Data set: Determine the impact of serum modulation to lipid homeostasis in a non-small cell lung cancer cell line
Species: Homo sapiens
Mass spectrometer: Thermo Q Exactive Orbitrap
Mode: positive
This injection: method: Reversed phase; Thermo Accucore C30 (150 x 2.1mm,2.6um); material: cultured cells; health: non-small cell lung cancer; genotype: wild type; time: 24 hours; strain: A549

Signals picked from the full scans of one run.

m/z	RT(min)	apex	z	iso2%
682.538	18.25	1.5e5	-	-
315.195	18.25	1.3e5	-	-
768.492	18.25	5.1e5	-	-
592.539	18.25	1.9e5	-	-
776.519	18.25	1.8e5	-	-
361.273	18.26	5.2e5	1	-
594.545	18.26	3.2e5	-	-
698.359	18.26	1.5e5	-	-
686.554	18.26	1.4e5	-	-
672.540	18.26	1.2e5	-	-
388.393	18.26	1.2e5	-	-
484.282	18.27	5.5e5	1	-
851.625	18.27	3.0e5	-	-
266.284	18.27	2.2e5	-	-
629.194	18.27	2.1e5	-	-
613.519	18.27	2.0e5	-	-
590.532	18.27	1.7e5	-	-
1074.306	18.27	1.5e5	-	-
330.278	18.27	1.4e5	-	-
496.572	18.27	1.2e5	-	-
364.260	18.28	6.1e5	-	-
827.656	18.28	4.7e5	1	-
364.283	18.28	3.9e5	-	-
487.292	18.28	3.6e5	-	-
762.484	18.28	2.5e5	-	-
889.641	18.28	2.4e5	-	-
390.276	18.28	1.8e5	-	-
966.316	18.29	3.5e5	1	74
445.119	18.29	2.3e5	-	-
769.493	18.29	1.8e5	-	-
630.191	18.29	1.7e5	-	-
714.565	18.29	1.5e5	-	-
765.492	18.29	1.4e5	-	-
784.642	18.30	3.0e5	1	-
765.556	18.30	2.5e5	-	-
389.111	18.30	1.9e5	-	-
501.382	18.30	1.6e5	-	-
281.051	18.30	1.3e5	-	-
850.249	18.30	1.3e5	-	-
596.565	18.31	1.1e6	1	-
719.606	18.31	1.0e6	1	-
775.534	18.31	8.6e5	1	-
609.524	18.31	7.8e5	1	-
740.556	18.31	5.5e5	-	-
612.533	18.31	3.5e5	1	-
762.544	18.31	2.9e5	-	-
723.661	18.31	2.5e5	-	-
805.622	18.31	2.5e5	1	-
343.295	18.31	1.8e5	-	-
863.673	18.31	1.5e5	-	-
537.535	18.31	1.3e5	-	-
790.573	18.32	6.4e5	1	-
940.681	18.32	4.2e5	1	-
861.667	18.32	4.0e5	-	-
779.529	18.32	1.5e5	-	-
322.077	18.32	1.5e5	-	-
261.087	18.32	1.5e5	-	-
816.588	18.33	6.4e5	1	-
587.550	18.33	3.4e5	-	-
712.338	18.33	1.9e5	-	-
572.487	18.33	1.7e5	-	-
783.600	18.33	1.3e5	-	-
538.163	18.33	1.2e5	-	-
729.611	18.34	1.1e6	1	-
783.639	18.34	7.8e5	-	-
956.848	18.34	6.8e5	1	19
939.820	18.34	5.9e5	1	-
856.582	18.34	5.3e5	1	-
779.568	18.34	4.4e5	-	-
429.088	18.34	4.1e5	-	-
805.593	18.34	2.3e5	-	-
888.443	18.34	1.3e5	-	-
725.597	18.35	1.1e6	1	106
724.594	18.35	1.1e6	-	-
849.656	18.35	6.1e5	1	52
846.641	18.35	5.6e5	-	-
776.557	18.35	4.7e5	-	-
858.597	18.35	2.8e5	-	-
832.239	18.35	2.6e5	1	64
359.027	18.35	1.5e5	-	-
470.259	18.35	1.4e5	-	-
845.640	18.36	8.2e5	1	104
983.255	18.36	2.9e5	-	-
672.489	18.36	2.6e5	-	-
267.171	18.36	1.5e5	-	-
730.536	18.37	5.1e5	-	-
849.659	18.37	4.9e5	-	-
806.603	18.37	3.4e5	-	-
665.582	18.37	2.1e5	-	-
630.330	18.37	2.0e5	-	-
589.225	18.38	4.4e5	-	-
651.144	18.38	4.4e5	-	-
520.508	18.39	9.2e5	1	22
706.573	18.39	6.2e5	1	-
546.545	18.39	4.3e5	1	-
617.465	18.39	3.7e5	-	-
548.552	18.39	3.0e5	-	-
805.561	18.39	1.9e5	-	-
401.074	18.39	1.3e5	-	-
801.549	18.40	8.4e5	-	-
776.088	18.40	7.2e5	-	-
544.539	18.40	3.3e5	-	-
528.535	18.40	3.2e5	-	-
1149.391	18.40	2.6e5	-	-
530.542	18.40	1.5e5	-	-
1155.376	18.41	5.9e5	2	-
690.197	18.41	3.3e5	-	-
526.528	18.41	2.6e5	-	-
1144.374	18.41	2.5e5	2	-
766.092	18.41	2.0e5	-	-
217.744	18.41	1.7e5	-	-
798.539	18.42	9.4e5	-	-
773.078	18.42	7.6e5	1	-
779.096	18.42	5.4e5	-	-
1168.885	18.42	3.5e5	-	-
1163.405	18.42	2.8e5	-	-
542.531	18.42	2.5e5	-	-
982.255	18.42	2.2e5	-	-
220.055	18.42	2.0e5	-	-
754.600	18.42	2.0e5	-	-
906.604	18.42	1.7e5	-	-
777.089	18.43	7.0e5	2	-
812.606	18.43	6.6e5	-	-
742.540	18.43	6.4e5	-	-
1161.396	18.43	3.8e5	2	-
212.540	18.43	1.3e5	-	-
220.058	18.43	1.1e5	-	-
802.553	18.43	4.5e5	-	-
756.572	18.43	3.7e5	1	-
736.620	18.43	3.0e5	-	-
821.579	18.43	2.6e5	-	-
587.272	18.43	2.0e5	-	-
1151.361	18.43	1.8e5	-	-
214.000	18.43	1.1e5	-	-
797.576	18.44	7.9e5	-	-
743.541	18.44	5.0e5	-	-
1152.867	18.44	4.7e5	2	-
1167.882	18.44	4.4e5	2	-
220.837	18.44	4.4e5	-	-
1172.895	18.44	4.3e5	-	-
1162.900	18.44	4.1e5	-	-
218.509	18.44	3.2e5	-	-
811.643	18.44	3.1e5	-	-
520.435	18.45	1.0e6	-	-
775.085	18.45	5.4e5	-	-
799.543	18.45	5.4e5	-	-
702.534	18.45	4.7e5	-	-
1159.390	18.45	4.6e5	2	-
1160.893	18.45	4.1e5	-	-
799.580	18.45	3.9e5	-	-
809.635	18.45	3.1e5	-	-
1169.383	18.46	4.5e5	2	-
1154.874	18.46	4.2e5	-	-
712.526	18.46	4.0e5	-	-
760.224	18.46	3.4e5	-	-
755.570	18.47	6.9e5	-	-
778.096	18.47	6.2e5	2	-
570.571	18.47	3.5e5	-	-
791.102	18.47	2.4e5	-	-
1225.338	18.48	3.9e5	-	-
772.074	18.48	3.9e5	-	-
1171.894	18.48	3.5e5	2	-
559.423	18.48	2.7e5	-	-
1182.389	18.48	2.6e5	2	-
805.618	18.48	1.8e5	-	-
552.561	18.48	1.7e5	-	-
786.087	18.49	6.9e5	-	-
1170.390	18.49	4.6e5	2	-
798.575	18.49	4.2e5	-	-
788.092	18.49	3.7e5	-	-
1180.883	18.49	2.8e5	2	-
200.314	18.49	1.6e5	-	-
792.105	18.50	3.2e5	-	-
1179.381	18.50	2.4e5	2	-
1164.912	18.50	1.8e5	-	-
202.256	18.50	1.6e5	-	-
824.615	18.51	8.0e5	-	-
803.590	18.51	6.4e5	1	63
801.581	18.51	5.3e5	-	-
824.555	18.51	4.6e5	-	-
1166.375	18.51	4.3e5	2	-
807.669	18.51	4.2e5	-	-
759.561	18.51	3.4e5	-	-
807.605	18.51	3.2e5	-	-
789.095	18.51	3.1e5	-	-
732.582	18.51	2.7e5	-	-
382.279	18.51	2.6e5	-	-
830.634	18.51	2.4e5	-	-
1173.903	18.51	2.3e5	1	-
803.557	18.51	2.2e5	-	-
1001.691	18.51	1.8e5	-	-
614.178	18.51	1.4e5	-	-
653.141	18.51	1.1e5	-	-
784.570	18.52	1.1e6	-	-
827.624	18.52	8.3e5	1	-
826.620	18.52	4.2e5	-	-
806.604	18.52	3.7e5	-	-
785.082	18.52	3.6e5	-	-
396.295	18.52	3.4e5	-	-
800.545	18.52	3.0e5	-	-
